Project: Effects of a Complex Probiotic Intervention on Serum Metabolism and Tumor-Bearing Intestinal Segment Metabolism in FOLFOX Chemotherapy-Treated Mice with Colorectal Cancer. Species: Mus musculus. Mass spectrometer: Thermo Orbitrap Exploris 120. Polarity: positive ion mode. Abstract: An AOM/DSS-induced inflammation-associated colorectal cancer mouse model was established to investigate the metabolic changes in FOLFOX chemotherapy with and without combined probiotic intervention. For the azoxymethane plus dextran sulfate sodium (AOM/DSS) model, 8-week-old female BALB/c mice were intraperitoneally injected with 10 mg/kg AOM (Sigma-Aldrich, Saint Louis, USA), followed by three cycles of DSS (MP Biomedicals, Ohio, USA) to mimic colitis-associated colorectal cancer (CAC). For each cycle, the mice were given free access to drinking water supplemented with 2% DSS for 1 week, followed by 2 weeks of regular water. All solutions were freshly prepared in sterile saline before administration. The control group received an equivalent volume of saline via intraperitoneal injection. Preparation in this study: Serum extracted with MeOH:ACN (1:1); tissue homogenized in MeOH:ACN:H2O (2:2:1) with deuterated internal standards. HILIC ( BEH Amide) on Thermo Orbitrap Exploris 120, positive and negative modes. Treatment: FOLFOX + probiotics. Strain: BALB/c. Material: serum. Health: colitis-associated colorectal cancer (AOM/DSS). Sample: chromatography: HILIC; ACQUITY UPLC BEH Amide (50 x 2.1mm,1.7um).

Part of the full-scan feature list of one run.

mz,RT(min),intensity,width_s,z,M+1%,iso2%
136.423,1.90,1.1e6,3,-,-,-
131.344,1.90,6.8e5,3,-,-,-
1059.731,1.91,3.1e6,3,-,-,-
118.634,1.91,2.8e6,3,-,-,-
582.425,1.91,2.3e6,4,-,-,-
118.746,1.91,1.9e6,3,-,-,-
1078.691,1.91,1.4e6,6,-,-,-
131.218,1.91,1.4e6,3,-,-,-
121.524,1.91,9.5e5,3,-,-,-
1002.658,1.91,7.9e5,4,-,-,-
116.303,1.92,2.9e6,3,-,-,-
116.638,1.92,2.5e6,3,-,-,-
131.094,1.92,2.5e6,5,-,-,-
314.233,1.92,1.4e6,3,-,-,-
130.588,1.94,1.1e6,3,-,-,-
113.077,1.96,2.7e6,4,-,-,-
104.107,1.97,2.7e6,6,-,-,-
115.520,1.97,2.4e6,3,-,-,-
521.384,1.97,2.2e6,3,-,-,-
1003.666,1.97,2.1e6,5,-,-,-
496.638,1.97,1.6e6,4,-,-,-
130.086,1.97,1.5e6,4,-,-,-
130.084,1.97,9.8e5,4,-,-,-
124.336,1.97,9.4e5,4,-,-,-
878.573,1.98,3.1e6,3,-,-,-
124.086,1.98,3.1e6,5,-,-,-
127.031,1.98,1.8e6,3,-,-,-
1015.163,1.98,1.8e6,3,-,-,-
1053.629,1.98,1.4e6,3,-,-,-
863.563,1.99,3.1e6,3,-,-,-
496.048,1.99,2.0e6,5,-,-,-
124.210,1.99,1.9e6,4,-,-,-
124.337,1.99,1.0e6,3,-,-,-
515.312,2.00,2.3e6,4,2,71,-
1003.161,2.00,2.2e6,3,-,-,-
762.978,2.00,2.1e6,3,2,68,-
507.325,2.00,2.0e6,3,-,-,-
464.312,2.00,1.4e6,2,-,-,-
963.637,2.01,3.3e6,2,1,70,-
554.392,2.01,2.8e6,5,-,-,-
